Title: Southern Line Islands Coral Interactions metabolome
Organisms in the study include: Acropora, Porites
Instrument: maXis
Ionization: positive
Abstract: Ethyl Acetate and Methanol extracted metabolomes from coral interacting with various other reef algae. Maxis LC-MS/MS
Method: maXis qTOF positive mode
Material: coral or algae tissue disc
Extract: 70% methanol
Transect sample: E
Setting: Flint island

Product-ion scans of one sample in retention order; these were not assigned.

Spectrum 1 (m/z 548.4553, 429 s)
151.076:10 209.117:10 236.152:55 270.315:100 271.321:25 273.146:11 301.139:34 422.257:10 532.395:30 533.409:15

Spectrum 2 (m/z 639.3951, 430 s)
92.056:76 157.102:85 287.195:69 334.164:100 363.219:85 367.203:71 431.219:79 485.291:85 496.949:76 501.597:79

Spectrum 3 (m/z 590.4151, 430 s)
133.087:47 247.203:47 253.145:45 291.231:100 301.145:98 311.258:53 319.166:49 379.223:58 397.997:53 527.291:47

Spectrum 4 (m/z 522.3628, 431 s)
154.969:41 167.075:37 184.072:100 237.160:43 247.242:57 264.147:42 324.891:46 347.282:38 435.306:75 436.303:57

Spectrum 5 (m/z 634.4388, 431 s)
177.112:70 214.005:62 235.139:73 270.315:100 307.190:65 356.222:62 363.210:62 399.229:68 432.651:70 491.330:66

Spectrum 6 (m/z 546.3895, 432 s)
165.045:21 195.093:27 236.148:100 239.153:24 291.230:23 293.168:34 466.288:26 486.283:28 532.100:22 532.387:46

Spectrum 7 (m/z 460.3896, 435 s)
136.928:71 167.062:68 177.129:100 208.888:66 288.121:81 332.009:78 341.170:100 362.156:66 402.255:96 413.181:76

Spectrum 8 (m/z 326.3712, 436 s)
95.093:28 119.085:65 120.994:25 125.094:28 186.221:100 187.223:25 190.103:30 193.103:29 222.037:27 271.050:25

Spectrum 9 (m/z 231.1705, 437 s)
91.059:55 103.057:49 105.072:43 128.063:46 154.071:57 161.094:48 177.029:50 194.994:45 217.062:53 217.158:100

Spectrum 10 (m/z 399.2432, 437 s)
109.100:89 114.088:51 154.063:55 165.082:58 284.148:54 284.319:55 286.889:57 311.296:100 397.283:84 397.327:55

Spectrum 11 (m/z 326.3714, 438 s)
109.102:30 119.056:34 119.086:27 121.101:27 154.048:40 181.080:34 186.224:90 215.152:36 219.167:29 326.375:100

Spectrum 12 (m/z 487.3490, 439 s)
177.920:54 202.111:60 236.166:66 314.229:81 365.300:55 369.251:64 383.154:76 429.263:75 445.269:100 446.276:58

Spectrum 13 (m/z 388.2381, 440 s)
135.085:32 139.117:35 149.102:31 176.105:45 185.087:33 194.120:62 264.160:34 276.124:66 313.002:33 388.242:100

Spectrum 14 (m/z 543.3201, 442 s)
176.803:14 235.129:14 263.141:14 273.144:15 277.195:13 293.171:100 294.177:30 297.231:12 302.207:16 381.984:13

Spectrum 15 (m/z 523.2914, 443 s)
156.962:18 177.150:19 236.156:19 273.147:100 274.150:20 277.172:18 341.115:19 391.263:19 521.346:43 521.403:19

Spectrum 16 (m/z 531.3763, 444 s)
101.059:34 132.988:35 140.150:39 233.140:42 287.313:34 347.219:37 348.879:35 465.194:39 473.303:100 474.298:38

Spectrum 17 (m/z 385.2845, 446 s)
92.060:37 97.063:37 99.062:40 109.066:40 123.036:39 148.108:100 153.049:37 194.118:47 276.115:53 355.209:40

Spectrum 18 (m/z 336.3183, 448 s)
109.061:48 109.104:54 128.054:60 131.092:52 147.120:48 151.145:45 179.042:60 189.905:50 237.123:68 253.231:100

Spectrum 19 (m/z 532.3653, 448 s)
80.071:24 164.007:24 262.184:32 300.174:28 302.125:24 320.234:28 362.179:27 456.678:31 473.301:100 474.304:27

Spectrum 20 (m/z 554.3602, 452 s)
70.020:54 77.071:57 117.092:100 221.119:56 277.212:63 290.206:77 308.152:67 551.356:74 551.873:55 552.367:60

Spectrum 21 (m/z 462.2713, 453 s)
162.131:47 181.121:58 202.121:37 207.065:35 221.126:46 248.126:71 351.152:52 402.262:100 459.309:35 460.260:44

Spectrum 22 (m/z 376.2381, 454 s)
109.102:41 119.088:46 161.000:36 164.107:47 182.118:52 203.103:38 255.119:38 264.121:100 316.226:57 374.303:76

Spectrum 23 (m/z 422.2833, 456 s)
135.116:26 147.121:28 165.133:28 208.132:50 209.126:31 233.135:28 250.142:100 281.142:33 314.232:28 420.280:35

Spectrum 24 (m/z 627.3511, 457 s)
260.161:8 275.161:10 324.745:8 325.177:100 325.786:8 326.182:15 327.176:12 349.268:13 351.143:10 351.210:14

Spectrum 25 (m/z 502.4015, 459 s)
136.077:22 177.090:40 233.113:20 236.146:76 242.077:22 310.941:22 341.195:21 343.195:26 484.393:39 502.407:100

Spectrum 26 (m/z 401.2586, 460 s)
123.045:17 172.100:16 209.124:16 216.988:16 234.165:15 330.125:14 339.866:15 344.195:17 355.201:15 399.307:100

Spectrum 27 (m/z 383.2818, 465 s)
111.044:64 122.096:55 125.067:49 149.099:88 167.104:63 176.109:97 212.127:100 230.021:46 265.880:42 341.179:43

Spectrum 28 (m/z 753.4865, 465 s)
159.076:6 388.246:100 389.249:29 389.308:8 390.250:7 392.316:16 398.959:6 404.227:8 451.220:7 587.465:7

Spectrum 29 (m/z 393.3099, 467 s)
111.082:26 135.110:28 136.071:26 139.072:35 183.034:29 262.176:100 263.187:27 276.191:52 333.286:29 391.257:27

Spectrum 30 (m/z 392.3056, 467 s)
136.071:12 151.100:16 193.088:15 194.112:15 211.065:14 248.156:22 262.176:100 263.178:22 264.184:17 390.246:14

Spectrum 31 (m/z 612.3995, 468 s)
178.126:72 215.144:72 235.165:78 265.156:74 374.305:69 389.248:78 573.270:72 591.372:93 595.250:69 610.388:100

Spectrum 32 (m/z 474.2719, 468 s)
159.113:27 202.124:85 220.137:31 238.141:55 242.113:33 244.996:31 280.148:43 302.135:100 324.080:27 414.259:42

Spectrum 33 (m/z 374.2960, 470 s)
131.006:35 136.075:33 141.056:32 160.014:32 186.076:41 203.118:35 259.163:32 273.177:32 315.185:33 374.302:100

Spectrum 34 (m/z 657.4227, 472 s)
259.171:20 267.122:100 323.184:45 374.300:17 415.184:28 433.184:25 434.187:20 471.241:18 472.251:18 527.305:39

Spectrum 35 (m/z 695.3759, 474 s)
84.011:54 158.966:51 309.276:62 391.284:60 393.248:56 413.265:49 421.252:100 515.574:50 563.898:54 693.442:54

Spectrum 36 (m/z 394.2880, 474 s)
65.904:24 129.054:27 142.088:21 149.042:24 156.095:24 186.152:25 240.197:100 262.173:22 274.936:25 326.338:22

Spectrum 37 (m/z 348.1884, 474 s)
75.066:59 110.012:68 121.105:58 136.040:64 219.175:100 219.939:58 267.023:59 287.897:62 305.246:58 335.155:93

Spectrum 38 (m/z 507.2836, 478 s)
179.074:75 197.079:69 223.145:87 249.111:52 253.150:51 447.285:75 448.306:59 504.328:80 505.271:49 505.337:100

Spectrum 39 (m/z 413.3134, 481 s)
99.087:35 105.065:34 111.023:33 111.119:30 153.053:100 169.087:31 233.116:31 240.196:47 262.173:44 295.190:46

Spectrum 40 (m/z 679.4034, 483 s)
136.870:68 158.960:66 180.113:66 237.132:62 249.120:67 338.187:66 377.192:100 377.313:76 420.273:67 677.457:68

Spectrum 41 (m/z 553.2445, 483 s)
191.108:21 221.056:20 221.118:19 308.147:24 349.211:31 355.204:20 393.865:20 421.260:19 551.359:25 553.251:100

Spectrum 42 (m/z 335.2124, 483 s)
96.087:9 133.103:10 141.077:11 150.093:12 151.007:10 152.105:11 224.130:100 225.131:16 226.154:10 302.069:9

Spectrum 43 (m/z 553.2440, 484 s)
177.134:21 178.059:19 196.112:16 269.130:32 313.176:15 323.220:16 324.155:16 550.364:19 551.417:23 553.251:100

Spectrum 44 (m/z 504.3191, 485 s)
179.069:58 197.080:100 236.124:82 239.090:48 254.142:59 392.202:48 444.305:71 445.310:59 501.370:77 504.326:100

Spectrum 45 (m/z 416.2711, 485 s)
98.105:24 153.054:100 157.109:26 171.071:28 172.057:35 240.197:64 251.968:24 349.215:29 413.322:41 414.320:67

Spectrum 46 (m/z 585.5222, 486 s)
181.090:24 267.196:19 282.276:26 304.260:100 335.216:27 357.251:18 367.218:21 391.979:26 410.259:18 422.265:27

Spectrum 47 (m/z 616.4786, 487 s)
210.069:12 294.879:12 305.172:14 305.215:17 333.184:12 333.263:12 335.219:100 336.220:18 389.163:12 613.941:13

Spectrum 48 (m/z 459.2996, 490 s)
108.088:100 119.090:94 193.082:96 208.066:89 255.156:89 259.111:100 261.146:96 337.225:89 399.299:92 444.286:87

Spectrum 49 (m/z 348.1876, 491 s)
173.107:22 203.084:23 219.174:100 220.179:27 236.113:22 238.741:27 317.139:44 323.193:23 335.148:30 336.150:48

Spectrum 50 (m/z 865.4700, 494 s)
335.179:6 407.223:5 421.261:8 457.299:5 523.569:5 553.257:100 554.265:39 555.258:12 556.265:5 763.446:6

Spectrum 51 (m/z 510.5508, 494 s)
181.133:58 207.068:74 210.081:57 248.124:82 282.317:100 291.159:60 312.199:57 340.204:80 387.207:64 448.273:62

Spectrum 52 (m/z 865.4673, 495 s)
119.086:9 350.315:11 383.464:9 404.191:10 430.901:10 513.380:9 516.330:13 553.255:100 554.257:55 569.238:10

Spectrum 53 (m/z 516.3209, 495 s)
141.096:39 165.051:42 202.119:52 235.066:40 248.133:100 263.125:40 266.141:46 404.198:89 456.311:63 457.314:63

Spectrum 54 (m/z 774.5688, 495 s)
184.067:13 226.955:11 288.922:14 349.131:10 376.317:15 421.256:100 422.260:31 423.269:22 423.898:9 636.758:9

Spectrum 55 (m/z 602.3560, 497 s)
228.137:48 239.094:42 291.168:56 291.223:44 292.152:92 293.168:43 335.218:98 348.214:45 542.344:100 543.367:44

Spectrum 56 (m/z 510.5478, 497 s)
124.114:51 135.083:56 179.068:62 181.050:65 193.049:51 235.131:60 248.130:100 258.279:64 507.287:69 508.551:62

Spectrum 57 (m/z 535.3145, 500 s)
113.063:45 160.062:46 162.999:42 251.123:46 407.207:48 415.819:43 425.214:66 474.320:55 533.351:100 533.448:51

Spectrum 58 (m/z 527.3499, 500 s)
151.047:19 152.078:29 179.069:50 189.063:20 197.082:59 207.069:47 225.077:100 226.078:21 309.210:25 525.571:22

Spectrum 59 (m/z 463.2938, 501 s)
148.019:30 277.149:29 317.128:29 351.172:71 351.212:35 437.183:28 443.347:29 461.321:37 461.358:37 463.300:100

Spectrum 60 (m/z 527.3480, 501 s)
103.059:31 179.070:42 189.051:24 197.080:30 207.066:51 225.077:100 239.126:34 264.121:27 349.287:20 525.349:21
